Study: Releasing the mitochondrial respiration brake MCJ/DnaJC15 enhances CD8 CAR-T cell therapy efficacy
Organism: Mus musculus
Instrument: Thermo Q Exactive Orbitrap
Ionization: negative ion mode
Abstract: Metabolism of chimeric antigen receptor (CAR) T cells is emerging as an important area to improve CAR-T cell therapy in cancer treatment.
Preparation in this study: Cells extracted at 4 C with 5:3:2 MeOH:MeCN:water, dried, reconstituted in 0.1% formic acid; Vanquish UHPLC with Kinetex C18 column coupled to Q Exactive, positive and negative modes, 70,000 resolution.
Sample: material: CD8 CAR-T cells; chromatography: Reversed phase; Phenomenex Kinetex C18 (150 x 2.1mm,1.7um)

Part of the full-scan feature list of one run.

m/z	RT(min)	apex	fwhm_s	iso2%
572.826	0.66	7.5e5	2	-
172.941	0.66	6.6e5	2	-
574.824	0.66	6.5e5	2	-
306.919	0.66	8.1e6	2	33
238.932	0.66	7.5e6	2	33
374.907	0.66	4.4e6	2	37
180.973	0.66	3.8e6	3	-
442.894	0.66	3.1e6	2	34
320.935	0.66	2.7e6	2	-
388.922	0.66	2.4e6	2	33
398.951	0.66	2.4e6	2	-
71.014	0.66	2.0e6	1	-
366.875	0.66	1.9e6	2	-
252.947	0.66	1.5e6	2	-
524.897	0.66	1.4e6	2	-
568.840	0.66	1.1e6	2	-
558.811	0.66	1.0e6	2	-
592.885	0.66	9.6e5	2	-
101.024	0.66	8.5e5	3	-
516.865	0.66	6.7e5	2	-
448.878	0.66	6.7e5	2	-
140.986	0.66	6.6e5	3	-
213.049	0.66	6.3e5	2	-
636.828	0.66	6.3e5	2	-
512.878	0.66	6.2e5	2	-
305.079	0.67	1.1e7	2	4
248.960	0.67	9.8e6	2	2
316.948	0.67	7.5e6	2	-
295.050	0.67	4.0e6	3	39
384.935	0.67	4.0e6	2	-
330.964	0.67	3.5e6	2	-
262.976	0.67	3.2e6	2	-
373.066	0.67	2.7e6	2	-
452.923	0.67	2.3e6	2	-
456.910	0.67	2.1e6	2	-
510.881	0.67	2.0e6	2	-
181.072	0.67	1.7e6	2	-
466.938	0.67	1.7e6	2	-
431.025	0.67	1.5e6	2	41
363.038	0.67	1.4e6	2	35
520.910	0.67	1.2e6	2	-
534.926	0.67	1.1e6	2	-
509.041	0.67	1.1e6	2	-
578.869	0.67	1.0e6	2	-
499.012	0.67	1.0e6	2	35
161.046	0.67	1.0e6	3	-
582.856	0.67	9.8e5	2	-
87.009	0.67	9.5e5	4	-
173.104	0.67	9.4e5	3	-
322.932	0.67	9.3e5	2	-
570.837	0.67	8.3e5	2	-
480.954	0.67	7.6e5	2	-
602.913	0.67	6.7e5	2	-
412.966	0.67	6.5e5	3	-
237.091	0.67	3.7e7	2	4
102.957	0.67	2.0e7	2	-
215.033	0.67	1.2e7	3	33
179.056	0.67	9.0e6	2	1
89.024	0.67	4.0e6	3	-
225.062	0.67	3.3e6	3	-
441.054	0.67	2.4e6	2	-
119.035	0.67	1.2e6	2	-
417.155	0.67	9.1e5	2	-
567.000	0.67	7.3e5	2	-
145.963	0.68	1.5e6	6	-
112.986	0.69	2.3e7	1	-
105.017	0.69	7.2e5	1	-
353.009	0.69	6.8e5	4	74
158.979	0.70	7.7e5	1	-
163.840	0.70	1.5e6	2	-
165.837	0.70	1.5e6	1	-
164.927	0.70	1.3e6	1	-
205.014	0.70	8.6e5	1	-
204.018	0.70	7.1e5	1	-
197.808	0.71	1.1e7	1	-
195.811	0.71	1.0e7	1	-
164.836	0.71	6.4e6	1	-
199.805	0.71	5.7e6	1	-
201.802	0.71	1.4e6	1	-
158.847	0.71	1.3e6	2	-
257.819	0.71	1.2e6	1	-
158.979	0.71	9.6e5	2	17
221.852	0.71	7.4e5	1	-
223.849	0.71	7.2e5	1	-
193.816	0.71	6.6e5	1	-
160.842	0.72	2.2e7	1	-
162.839	0.72	2.0e7	1	-
174.956	0.72	9.3e6	2	-
188.972	0.72	2.6e6	2	-
164.927	0.72	1.7e6	1	-
205.840	0.72	1.3e6	2	-
207.837	0.72	1.2e6	2	-
146.961	0.72	7.4e5	1	-
187.861	0.72	6.9e5	1	-
166.833	0.72	6.7e5	2	-
170.833	0.72	4.7e6	1	-
168.836	0.72	2.7e6	1	-
132.868	0.72	2.7e6	2	-
172.830	0.72	1.9e6	1	50
134.865	0.72	1.2e6	2	-
190.928	0.72	1.2e6	2	-
238.997	0.72	1.2e6	1	-
146.923	0.72	9.1e5	2	-
146.939	0.72	8.8e5	2	-
136.863	0.72	7.1e5	1	-
172.832	0.72	6.6e5	1	-
194.990	0.73	8.1e6	2	2
168.949	0.73	4.1e6	1	-
228.960	0.73	3.6e6	4	-
148.984	0.73	3.4e6	1	-
179.981	0.73	3.0e6	1	-
176.979	0.73	2.4e6	1	-
152.979	0.73	2.1e6	2	-
193.993	0.73	2.0e6	2	-
122.988	0.73	1.8e6	1	-
206.973	0.73	1.6e6	1	-
252.946	0.73	1.5e6	1	-
170.946	0.73	1.4e6	3	-
166.995	0.73	1.3e6	2	-
200.933	0.73	9.8e5	3	-
340.920	0.73	8.9e5	2	-
147.988	0.73	8.5e5	2	-
222.985	0.73	8.5e5	2	-
134.866	0.73	7.5e5	2	-
140.954	0.73	7.3e5	3	-
148.967	0.73	7.4e5	4	-
320.960	0.73	6.8e5	4	-
306.944	0.74	2.6e6	4	-
122.988	0.74	2.3e6	2	-
278.949	0.74	1.1e6	4	-
270.919	0.74	8.2e5	2	-
196.983	0.74	7.0e5	3	-
316.947	0.74	6.8e5	3	-
366.924	0.74	6.3e5	3	-
178.978	0.74	1.3e8	4	2
150.983	0.74	1.0e8	3	1
210.962	0.74	2.7e7	3	2
192.993	0.74	1.3e7	3	-
182.967	0.74	1.2e7	2	-
106.993	0.74	9.3e6	3	-
164.999	0.74	6.5e6	3	2
326.931	0.74	2.4e6	3	-
151.986	0.74	2.2e6	3	-
252.973	0.74	2.2e6	3	-
242.946	0.74	1.6e6	3	-
432.916	0.74	1.4e6	3	11
312.952	0.74	1.3e6	3	-
196.944	0.74	9.0e5	2	-
358.893	0.74	8.9e5	2	-
340.947	0.74	7.2e5	3	-
224.978	0.75	3.6e6	3	-
298.936	0.75	6.3e6	3	-
270.941	0.75	6.0e6	3	3
134.988	0.75	3.2e6	4	-
506.916	0.75	2.1e6	3	5
460.911	0.75	1.8e6	3	5
148.984	0.75	1.4e6	2	-
176.962	0.75	6.9e5	4	-
556.911	0.75	1.8e6	2	-
220.988	0.75	1.2e6	4	-
478.921	0.75	8.1e5	2	-
260.957	0.75	7.6e5	3	-
538.901	0.75	6.5e5	3	-
295.080	0.75	6.4e5	4	-
238.957	0.76	5.2e6	4	-
195.968	0.76	8.9e5	2	-
288.952	0.76	8.0e5	3	-
167.973	0.76	6.9e5	2	-
206.973	0.76	4.3e6	3	-
194.990	0.76	2.9e6	2	-
145.963	0.76	1.6e6	3	-
207.931	0.77	6.6e5	2	-
89.024	0.78	3.0e6	1	-
164.999	0.78	2.9e6	1	-
176.999	0.78	6.6e6	1	1
236.978	0.78	1.2e6	1	-
264.973	0.78	8.5e5	1	-
75.009	0.78	8.0e5	3	-
87.009	0.78	8.0e5	2	-
112.986	0.79	3.3e6	1	-
234.020	0.79	2.2e6	1	-
203.014	0.79	2.0e6	1	-
216.009	0.79	1.5e6	1	-
262.015	0.79	1.4e6	1	-
204.993	0.79	1.1e6	1	-
149.004	0.79	8.8e5	1	-
306.077	0.79	4.3e6	2	4
176.998	0.79	4.0e6	1	1
71.014	0.79	3.5e6	1	-
218.970	0.79	1.2e6	1	-
210.950	0.79	9.3e5	1	-
606.074	0.79	8.6e5	2	-
156.939	0.79	7.9e5	1	-
89.024	0.79	1.9e7	1	-
243.968	0.79	1.8e6	2	3
112.986	0.80	2.2e7	1	-
117.019	0.80	1.2e6	2	-
96.960	0.80	1.9e7	2	-
68.996	0.80	4.7e6	1	-
194.927	0.80	2.9e6	1	-
251.904	0.80	1.4e6	1	-
216.909	0.80	1.2e6	1	-
98.956	0.80	8.9e5	1	-
112.986	0.81	2.2e7	1	-
96.960	0.81	1.6e7	2	-
71.014	0.81	8.6e6	1	1
145.963	0.81	1.3e6	7	-
71.014	0.83	7.8e6	1	1
68.996	0.83	2.5e6	1	-
167.021	0.83	1.5e6	1	-
248.960	0.84	7.9e5	2	-
112.986	0.84	1.3e7	2	-
71.014	0.84	5.7e6	2	-
148.044	0.88	7.2e5	2	4
96.960	0.88	1.3e6	3	-
96.970	0.88	1.1e6	2	-
180.067	0.90	7.7e6	1	-
151.026	0.90	1.4e6	1	-
198.075	0.90	7.8e5	2	-
137.036	0.90	7.4e5	1	-
130.087	0.91	6.4e6	2	-
235.974	0.92	7.5e5	6	-
177.968	0.93	6.3e5	2	-
150.983	0.93	7.4e5	2	9
234.976	0.93	8.4e5	30	40
164.999	0.93	8.0e5	3	-
179.014	0.93	6.7e5	3	5
96.970	0.94	3.7e6	2	-
235.974	0.95	8.4e5	4	-
165.019	0.96	9.5e5	2	-
96.970	0.97	5.1e6	2	-
96.970	0.99	5.7e6	1	-
117.056	0.99	1.2e6	2	-
78.959	0.99	7.9e5	2	-
96.970	1.00	5.9e6	3	-
78.959	1.00	8.5e5	1	-
78.959	1.03	8.0e5	1	-
96.970	1.03	5.8e6	1	-
96.970	1.04	5.8e6	2	-
78.959	1.05	8.3e5	1	-
96.970	1.06	5.7e6	5	-
78.959	1.09	7.1e5	1	-
78.959	1.11	6.7e5	2	-
96.970	1.13	4.4e6	1	-
78.959	1.15	6.4e5	4	-
96.970	1.15	4.2e6	1	-
96.970	1.16	4.2e6	4	-
127.040	1.17	1.3e6	3	-
164.072	1.28	2.0e6	3	-
145.963	1.29	1.2e6	28	-
116.929	1.29	6.5e5	13	-
96.970	1.31	2.8e6	3	-
96.970	1.36	2.4e6	3	-
121.030	1.37	7.7e5	2	-
145.963	1.40	1.1e6	5	-
96.970	1.41	2.1e6	1	-
116.929	1.43	7.1e5	9	-
96.970	1.45	2.1e6	2	-
96.970	1.47	1.9e6	3	-
96.970	1.51	1.7e6	2	-
116.929	1.51	6.9e5	1	-
116.929	1.53	6.7e5	1	-
116.929	1.56	7.0e5	2	-
96.970	1.57	1.2e6	2	-
116.929	1.58	6.8e5	3	-
96.970	1.61	1.2e6	2	-
116.929	1.63	6.3e5	2	-
96.970	1.64	9.7e5	2	-
96.970	1.65	1.1e6	4	-
289.102	1.74	5.6e6	1	5
333.092	1.74	1.5e6	1	-
307.112	1.74	2.9e6	1	4
186.114	1.75	3.3e6	1	-
273.098	1.75	1.2e6	1	-
787.853	1.75	9.6e5	1	-
203.083	1.75	2.4e6	1	-
257.103	1.75	1.1e6	1	-
259.119	1.76	9.2e5	3	-
353.049	1.78	3.9e6	2	4
189.113	1.78	1.3e6	2	-
168.989	1.78	1.3e7	2	-
212.979	1.78	7.2e6	2	-
333.092	1.78	6.0e6	2	5
192.049	1.78	4.1e6	1	4
213.015	1.78	1.2e6	2	-
183.005	1.79	2.3e6	2	-
261.134	1.79	1.4e6	2	-
289.102	1.79	1.2e6	2	4
241.145	1.79	1.0e6	2	-
227.093	1.79	7.9e5	2	-
169.087	1.79	1.8e6	2	-
273.134	1.79	1.3e6	2	-
159.103	1.79	7.0e5	4	-
297.171	1.79	6.8e5	2	-
183.103	1.79	6.6e5	5	-
221.082	1.80	4.8e6	2	-
201.113	1.80	1.4e6	2	-
241.072	1.80	1.2e6	2	-
157.087	1.80	1.1e6	3	-
281.143	1.80	1.8e6	2	-
249.078	1.80	6.3e5	2	-
248.080	1.81	7.0e6	2	-
171.103	1.81	5.6e6	2	-
497.167	1.81	8.4e5	2	10
251.096	1.81	3.7e6	2	-
243.124	1.81	1.7e6	3	-
221.121	1.81	1.4e6	2	-
255.088	1.81	8.8e5	3	-
173.118	1.82	3.4e6	3	-
211.098	1.82	2.8e6	2	-
498.290	1.82	2.4e6	2	5
227.129	1.82	1.3e6	4	-
215.129	1.83	1.6e6	2	-
257.139	1.83	1.1e6	4	-
299.044	1.83	1.0e6	5	-
295.155	1.83	7.0e5	2	-
303.145	1.83	6.6e5	4	-
185.082	1.83	1.2e6	4	-
289.129	1.83	9.5e5	3	28
331.140	1.83	7.9e5	3	-
448.307	1.83	1.4e6	2	-
417.213	1.83	9.0e5	2	-
317.124	1.84	7.9e5	3	-
245.139	1.84	8.9e5	3	-
305.124	1.84	8.0e5	3	-
87.009	1.84	7.1e5	4	-
319.140	1.84	6.6e5	4	-
285.083	1.85	8.4e6	6	7
299.099	1.85	4.3e6	6	8
141.017	1.85	7.6e5	34	-
286.083	1.85	7.3e5	6	-
239.078	1.85	1.5e7	6	7
187.134	1.85	1.7e6	3	-
185.118	1.85	1.7e6	3	-
241.108	1.85	1.6e6	3	-
275.054	1.85	1.6e6	5	39
257.103	1.85	1.4e6	3	-
127.001	1.85	7.2e5	50	-
112.986	1.85	6.7e5	16	-
259.155	1.85	6.7e5	4	-
240.077	1.86	1.4e6	6	-
228.160	1.86	7.0e5	1	-
333.156	1.87	9.5e5	4	-
146.025	1.87	4.8e6	3	-
115.076	1.87	2.1e6	2	-
317.161	1.87	1.5e6	4	-
229.145	1.87	8.8e5	7	-
99.045	1.87	6.8e5	8	-
431.229	1.88	2.1e6	2	-
155.071	1.88	7.4e5	6	-
215.092	1.88	7.5e5	3	-
315.181	1.89	9.9e5	2	-
277.184	1.90	3.3e6	3	6
468.333	1.90	8.0e5	11	-
265.148	1.91	5.3e7	3	4
297.153	1.91	7.1e6	3	-
305.161	1.91	1.1e6	6	9
242.176	1.92	2.8e6	2	-
487.255	1.92	9.2e5	3	-
221.121	1.92	7.0e6	5	-
291.200	1.92	2.2e6	3	-
291.145	1.92	9.1e5	4	-
182.989	1.92	7.6e5	4	-
299.150	1.92	6.7e5	14	-
283.104	1.92	6.4e5	8	-
554.346	1.92	9.4e5	11	-
271.155	1.92	7.3e5	4	-
540.331	1.93	7.8e5	9	-
311.169	1.93	1.7e7	3	5
201.113	1.93	8.1e5	2	-
279.164	1.93	7.3e5	3	-
201.150	1.93	6.8e5	5	-
309.174	1.94	1.1e6	2	-
241.145	1.94	9.6e5	4	-
211.134	1.94	6.3e5	4	-
221.121	1.94	6.8e6	2	-
207.106	1.94	2.0e6	11	-
279.233	1.94	1.1e6	11	-
253.145	1.95	9.8e5	2	-
325.184	1.96	1.7e7	3	5
243.160	1.96	1.4e6	3	-
138.020	1.96	1.4e6	3	-
293.179	1.96	4.6e6	3	4
305.216	1.96	7.9e5	3	-
249.113	1.96	6.9e5	3	-
145.963	1.97	1.7e6	43	-
221.121	1.97	6.1e6	5	-
150.002	1.97	2.0e6	3	-
601.323	1.98	6.8e5	4	-
339.200	1.99	7.5e6	3	6
624.352	1.99	1.1e6	16	-
309.171	1.99	9.8e5	4	-
690.399	1.99	9.5e5	13	-
307.195	1.99	8.3e5	3	-
337.206	1.99	6.5e5	3	-
215.165	1.99	1.3e6	4	-
129.092	1.99	6.8e5	2	-
213.150	2.00	5.3e6	3	-
657.349	2.00	7.3e5	3	-
199.134	2.00	7.0e5	9	-
